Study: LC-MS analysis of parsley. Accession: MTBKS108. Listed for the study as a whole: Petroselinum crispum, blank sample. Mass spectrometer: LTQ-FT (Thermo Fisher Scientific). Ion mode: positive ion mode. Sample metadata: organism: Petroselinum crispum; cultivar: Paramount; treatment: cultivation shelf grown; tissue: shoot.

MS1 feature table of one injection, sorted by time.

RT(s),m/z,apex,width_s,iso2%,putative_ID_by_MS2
2658,373.223,7.3e5,14,1,
2658,550.325,1.5e5,14,-,
2665,813.212,4.5e5,16,5,
2665,764.243,3.6e5,14,5,
2667,511.147,2.3e5,16,2,
2672,414.235,2.7e5,14,-,
2674,433.114,4.8e5,14,1,
2677,847.234,3.1e5,16,4,
2677,781.253,1.9e5,16,4,
2679,817.222,6.9e5,18,7,
2681,695.149,6.5e5,16,4,
2683,433.172,4.4e5,17,-,
2686,681.227,1.9e5,11,3,
2686,845.277,1.7e5,11,3,
2688,430.136,7.5e5,25,1,
2688,497.115,4.9e5,15,1,
2688,825.214,3.4e5,13,5,
2688,413.109,3.1e5,21,-,
2688,479.105,1.9e5,13,-,
2690,883.256,1.9e5,18,7,
2692,555.157,7.1e5,20,2,
2692,719.207,3.9e5,18,4,
2692,635.258,2.1e5,17,2,
2694,631.211,1.8e5,16,-,
2694,271.082,1.6e5,10,-,
2696,488.177,2.4e6,22,2,
2696,307.103,2.3e6,22,1,
2696,613.200,1.1e6,18,2,
2696,348.130,4.5e5,20,-,
2696,595.190,1.4e5,14,-,
2698,471.150,2.1e6,22,2,
2698,777.248,7.7e5,16,5,
2698,516.210,4.6e5,26,2,
2698,941.298,4.6e5,16,5,
2698,958.325,3.1e5,16,6,
2698,289.093,2.2e5,20,-,
2700,667.152,2.2e6,16,6,
2700,697.165,3.2e5,14,3,
2700,509.108,2.2e5,24,4,
2704,665.285,9.4e5,14,4,
2708,1035.307,4.3e5,8,9,
2708,589.196,3.2e5,20,3,
2710,433.173,4.4e5,16,1,
2718,565.155,3.2e7,24,5,C26H29O14+
2718,1129.314,5.0e6,24,22,
2718,271.061,2.3e5,20,-,
2726,1132.328,2.1e5,20,-,
2730,371.209,1.8e5,14,-,
2740,429.141,6.1e5,19,1,
2740,873.215,2.9e5,13,-,
2740,446.168,2.7e5,18,-,
2740,599.201,2.2e5,13,-,
2749,695.296,2.9e5,24,4,
2756,597.174,3.3e5,14,-,
2756,1189.334,2.3e5,9,7,
2770,667.154,3.6e5,13,4,
2772,697.166,1.6e5,13,4,
2781,595.165,1.3e7,20,7,
2783,1189.333,1.8e6,15,23,
2794,373.223,6.5e5,13,1,
2796,438.235,2.3e5,13,-,
2798,535.110,4.0e5,16,2,
2800,616.272,1.6e5,9,-,
2807,651.156,3.3e6,18,8,
2812,663.269,2.6e5,18,3,
2818,451.089,1.7e5,16,-,
2830,433.114,7.5e5,16,1,
2830,434.204,1.4e5,18,-,
2834,737.233,2.7e5,13,4,
2837,900.385,2.8e5,9,6,
2839,679.300,2.0e6,18,8,
2839,677.286,2.7e5,15,-,
2843,521.132,3.5e5,13,1,
2843,654.179,1.7e5,13,-,
2845,486.257,6.5e5,13,1,
2845,937.460,4.3e5,9,5,
2845,1119.392,2.9e5,9,9,
2845,339.094,2.8e5,13,-,
2850,1301.323,1.9e6,11,31,
2856,646.190,1.5e5,26,-,
2861,646.180,2.6e5,19,-,
2861,656.205,2.0e5,12,-,
2861,655.188,1.9e5,18,-,
2861,162.730,1.3e5,22,-,
2863,651.155,1.2e8,24,6,
2863,130.315,1.2e6,20,-,
2863,130.195,5.7e5,12,-,
2863,162.855,4.3e5,12,-,
2863,162.856,4.2e5,20,-,
2863,130.356,3.8e5,8,-,
2863,325.333,3.7e5,20,-,
2863,325.840,3.1e5,20,-,
2863,216.835,3.1e5,12,-,
2863,648.162,2.8e5,20,-,
2863,162.919,2.3e5,16,-,
2863,217.503,2.1e5,14,-,
2863,108.557,2.1e5,12,-,
2863,271.062,2.0e5,24,-,
2863,162.920,2.0e5,20,-,
2863,118.804,1.8e5,12,-,
2863,108.557,1.8e5,8,-,
2863,130.115,1.7e5,12,-,
2863,217.164,1.7e5,20,-,
2863,650.174,1.7e5,20,-,
2863,650.132,1.7e5,20,-,
2863,325.338,1.7e5,12,-,
2863,162.729,1.6e5,12,-,
2863,118.838,1.6e5,12,-,
2863,650.111,1.3e5,20,-,
2865,130.355,4.1e5,14,-,
2865,216.834,4.0e5,20,-,
2866,162.918,2.0e5,20,-,
2866,108.556,1.9e5,12,-,
2866,216.612,1.4e5,11,-,
2868,650.153,5.3e6,20,-,
2868,217.169,4.8e6,20,-,
2868,216.946,2.1e6,20,-,
2868,130.275,2.0e6,20,-,
2868,130.235,1.9e6,20,-,
2868,325.829,5.1e5,20,-,
2868,130.155,4.9e5,6,-,
2868,325.835,4.4e5,20,-,
2868,325.328,3.7e5,20,-,
2868,210.840,1.9e5,8,-,
2868,187.061,1.7e5,8,-,
2868,118.771,1.4e5,18,-,
2868,186.978,1.3e5,8,-,
2870,217.280,2.3e6,20,-,
2870,649.155,1.3e6,20,-,
2870,162.856,3.1e5,9,-,
2870,714.348,2.5e5,7,-,
2870,599.081,2.2e5,7,-,
2870,597.388,2.2e5,9,-,
2870,715.557,2.1e5,7,-,
2870,210.945,1.7e5,6,-,
2870,434.212,1.6e5,9,-,
2870,260.431,1.5e5,9,-,
2870,647.172,1.4e5,9,-,
2870,130.115,1.3e5,5,-,
2874,130.235,2.1e5,11,-,
2874,217.281,1.6e5,6,-,
2874,130.276,1.6e5,22,-,
2874,130.316,1.4e5,6,-,
2880,1301.323,1.8e6,18,21,
2892,598.231,1.0e7,23,7,
2892,1331.339,6.2e5,12,9,
2903,457.211,2.7e5,16,-,
2907,1363.360,2.2e5,24,-,
2914,681.143,7.1e5,37,11,
2914,681.188,4.5e5,24,5,
2915,681.166,4.7e7,26,7,
2915,467.099,1.8e5,16,4,
2917,446.168,1.9e6,18,1,
2917,1361.347,1.2e6,46,-,
2917,474.201,4.9e5,18,-,
2919,874.311,1.7e5,15,7,
2921,429.142,7.9e5,22,-,
2921,411.132,3.6e5,21,-,
2921,497.118,1.4e5,13,-,
2923,393.121,3.8e5,21,-,
2927,679.300,1.6e7,17,8,
2927,724.364,3.2e5,15,4,
2929,1109.316,1.5e5,18,11,
2934,642.221,2.6e6,20,6,
2945,677.287,2.5e5,21,-,
2949,737.157,8.4e6,21,10,
2956,459.224,8.7e5,17,1,
2960,652.162,6.7e5,57,-,
2960,665.211,4.8e5,15,4,
2964,823.233,8.5e5,17,9,
2966,651.157,2.1e6,57,-,
2968,466.267,2.2e5,17,-,
2979,553.158,2.4e5,15,2,
2994,519.112,1.7e7,20,5,
2994,1037.231,4.9e5,14,10,
2998,767.172,6.1e5,38,6,
3002,613.274,6.0e5,16,3,
3002,483.137,4.8e5,14,2,
3004,630.300,3.8e5,14,3,
3008,572.258,2.1e5,15,2,
3008,425.094,1.3e5,13,-,
3013,598.231,1.9e5,19,3,
3022,512.272,2.8e5,15,1,
3028,737.195,1.0e6,17,8,
3028,483.136,2.6e5,17,-,
3028,679.190,2.3e5,19,3,
3028,654.300,1.6e5,15,2,
3039,677.284,1.7e6,15,8,
3039,693.280,1.7e5,17,4,
3049,549.123,6.6e6,22,6,C28H18FN8O2S+
3049,1097.251,2.1e5,13,8,
3056,779.208,1.9e5,14,4,
3068,857.218,3.1e5,16,5,
3088,466.266,3.8e5,25,1,
3093,751.210,2.7e6,15,10,
3093,607.168,8.3e5,13,3,
3093,693.169,5.4e5,15,4,
3093,295.103,1.6e5,11,-,
3097,442.265,1.9e6,17,1,
3097,866.500,7.2e5,17,6,
3097,557.282,3.8e5,13,2,
3097,265.092,3.5e5,13,-,
3097,463.196,2.3e5,17,3,
3097,689.327,2.2e5,11,-,
3097,876.434,1.9e5,13,-,
3097,425.240,1.6e5,15,-,
3097,574.310,1.6e5,11,-,
3099,664.317,1.8e5,17,-,
3099,452.200,1.4e5,19,-,
3108,425.094,3.0e5,15,2,
3108,598.273,2.9e5,13,2,
3110,721.236,1.4e6,15,8,
3112,466.266,2.7e5,18,1,
3114,695.183,1.5e6,16,8,
3124,483.136,1.8e5,16,-,
3126,529.260,1.3e5,12,2,
3130,827.205,9.1e5,16,11,
3130,793.222,3.0e5,17,6,
3133,579.247,1.9e5,14,2,
3143,797.195,6.5e5,17,10,
3143,533.197,3.0e5,15,2,
3143,781.223,1.4e5,15,4,
3150,849.249,2.5e5,34,6,
3162,1099.605,2.5e5,28,-,
3162,1099.356,1.9e5,25,-,
3165,1100.105,1.4e5,25,-,
3178,1021.322,4.1e5,15,11,
3185,635.162,7.8e5,15,6,
3188,509.167,1.6e5,17,-,
3195,479.156,1.9e5,17,1,
3209,805.222,1.9e5,19,-,
3216,655.169,1.8e5,14,2,
3223,807.233,4.9e6,19,11,
3254,625.156,7.0e5,17,5,
3254,951.354,1.8e5,19,7,
3257,309.097,1.5e5,19,-,
3264,837.248,4.0e5,17,7,
3264,661.289,2.0e5,17,4,
3274,619.278,1.8e5,17,3,
3274,456.281,1.6e5,19,1,
3288,528.303,4.4e5,14,2,
3288,807.238,2.1e5,19,5,
3295,634.216,1.7e5,25,-,
3297,951.355,4.3e5,18,9,
3302,559.145,3.1e6,29,6,
3302,395.098,2.1e6,27,1,
3302,576.173,8.3e5,29,-,
3302,617.189,3.9e5,25,3,
3302,453.141,3.8e5,25,1,
3302,1117.290,3.5e5,23,11,
3302,413.109,2.3e5,27,-,
3302,789.192,1.8e5,20,5,
3309,577.177,2.4e5,29,1,
3327,821.253,1.4e5,14,5,
3329,528.303,1.6e5,14,-,
3334,631.279,3.4e5,17,3,
3346,655.147,2.6e5,24,2,
3348,634.215,2.1e6,26,5,
3348,1250.404,4.5e5,18,15,
3350,617.188,2.5e6,23,6,
3350,905.275,2.2e6,17,13,
3350,1069.325,1.3e6,17,15,
3350,1233.375,1.0e6,17,15,
3352,453.139,7.9e6,23,3,
3352,471.151,2.5e6,23,2,
3352,435.130,2.6e5,23,-,
3357,721.201,5.4e5,14,3,
3359,1011.283,9.1e5,12,8,
3359,1192.360,2.5e5,8,8,
3361,847.233,2.4e6,14,8,
3361,1175.332,1.1e6,12,11,
3361,678.310,1.6e5,12,-,
3370,559.146,5.8e6,33,5,
3370,396.102,2.6e6,35,1,
3370,577.178,7.8e5,35,-,
3370,395.089,2.9e5,35,-,
3372,541.137,8.4e5,29,-,
3375,413.109,3.1e6,35,-,
3375,1183.288,1.0e6,27,11,
3375,377.088,3.0e5,33,-,
3375,625.145,1.4e5,29,-,
3377,789.190,7.9e6,31,11,
3377,1117.288,4.3e6,29,21,
3377,807.204,9.6e5,31,6,
3377,436.126,6.7e5,37,1,
3377,604.207,2.3e5,29,-,
3379,395.097,1.4e7,33,-,
3379,576.174,2.8e6,35,-,
3379,953.242,1.7e6,33,10,
3379,607.134,2.0e5,29,4,
3379,643.155,1.9e5,31,-,
3381,414.113,5.6e5,31,-,
3381,597.104,2.9e5,44,-,
3385,1134.318,1.0e6,33,12,
3395,631.280,2.8e5,15,3,
3409,833.252,9.9e5,16,11,
3409,473.145,3.7e5,21,2,
3409,309.098,1.6e5,16,-,
3416,1191.290,1.9e5,17,10,
3466,305.102,8.2e5,21,1,
3469,309.097,3.2e5,19,1,
3469,490.172,1.5e5,19,1,
3482,735.213,2.4e6,19,10,
3482,663.304,8.6e5,14,7,
3492,559.146,3.3e5,29,3,
3502,651.157,4.0e5,200,4,
3525,735.214,2.9e5,20,7,
3537,645.293,4.9e5,18,6,
3537,765.227,1.4e5,18,6,
3547,395.098,2.4e5,30,1,
3550,559.145,4.5e5,30,4,
3550,576.173,1.5e5,30,3,
3601,645.291,4.9e6,17,9,
3718,1148.394,2.0e5,90,-,
3727,1148.145,1.5e5,90,-,
3730,1112.124,4.1e5,70,-,
3735,1111.876,3.2e5,70,-,
3735,1112.624,2.5e5,67,-,
3735,1148.644,1.7e5,87,-,
3788,995.041,1.4e5,59,-,
3818,316.285,1.3e5,12,-,
3862,316.285,5.4e5,14,1,
3908,643.277,1.7e5,16,4,
3911,777.262,1.4e5,22,6,
3992,187.039,2.4e5,26,1,
3994,318.300,1.7e5,15,1,
4007,1017.584,1.7e5,99,-,
4024,1017.334,1.5e5,99,-,
4055,217.049,4.6e5,16,-,
4071,1209.651,1.5e5,65,-,
4074,1209.900,2.1e5,71,-,
4083,1210.400,1.6e5,71,-,
4139,1002.036,3.7e5,28,-,
4139,1001.787,2.8e5,28,-,
4139,1335.051,1.4e5,34,-,
4227,1092.314,2.6e5,23,-,
4227,1092.065,2.0e5,23,-,
4227,1092.815,1.5e5,20,-,
4249,247.060,2.9e5,11,-,
4264,247.060,9.0e5,22,1,
4264,217.049,5.7e5,9,-,
4282,217.049,2.0e6,23,-,
4282,218.053,1.6e5,21,-,
4284,372.543,1.5e5,23,-,
4286,677.372,2.0e5,17,8,
4286,694.398,2.0e5,17,6,
4332,387.180,1.0e6,23,2,
4332,404.207,5.1e5,23,1,
4332,790.381,3.8e5,23,11,
4332,425.137,2.4e5,28,4,
4332,811.310,2.3e5,25,6,
4357,504.317,5.8e5,16,2,
4359,469.279,7.5e5,18,2,
4359,325.237,4.3e5,18,1,
4359,525.246,1.9e5,20,5,
4359,487.290,1.5e5,18,1,
4378,253.085,9.7e6,20,1,
4380,505.163,7.7e5,20,4,
4382,599.407,1.5e6,24,6,
4382,253.088,1.5e5,12,-,
4388,253.085,9.9e6,14,-,
4412,615.404,1.7e5,25,6,
4470,476.277,3.1e5,21,1,
4495,317.102,2.2e6,23,1,
4495,492.612,2.2e5,19,-,
4497,615.140,3.8e5,18,-,
4499,750.197,1.4e5,14,-,
4506,203.034,1.6e5,13,-,
4508,287.091,1.5e7,25,1,
4508,573.175,1.8e6,17,4,
4510,600.135,1.6e6,23,-,
4510,477.606,9.0e5,29,-,
4510,735.190,6.5e5,23,-,
4511,592.149,4.8e5,27,-,
4519,535.197,2.3e5,15,3,
4519,746.281,1.7e5,17,6,
4530,518.324,1.9e5,18,-,
4549,220.169,4.3e5,12,-,
4558,220.169,8.9e5,20,1,
4558,439.331,1.6e5,22,3,
4606,489.285,1.5e5,28,2,
4612,518.324,6.6e5,20,3,
4637,273.196,1.7e5,19,1,
4657,1103.567,2.1e5,21,-,
4659,1103.315,3.7e5,24,-,
4665,1102.815,6.3e5,27,-,
4665,1102.566,4.6e5,27,-,
4665,1102.320,1.8e5,27,-,
4678,478.293,2.0e6,23,3,
4688,341.211,4.1e5,22,2,
4688,359.222,2.8e5,19,-,
4690,599.409,1.0e6,19,9,
4725,193.122,1.7e5,14,-,
4729,672.415,3.2e5,21,5,
4729,655.389,3.1e5,21,4,
4729,637.379,1.5e5,19,3,
4732,193.122,1.5e5,9,-,
4759,478.292,2.4e6,23,4,
4779,599.410,1.4e5,23,6,
4793,234.185,7.0e5,24,1,
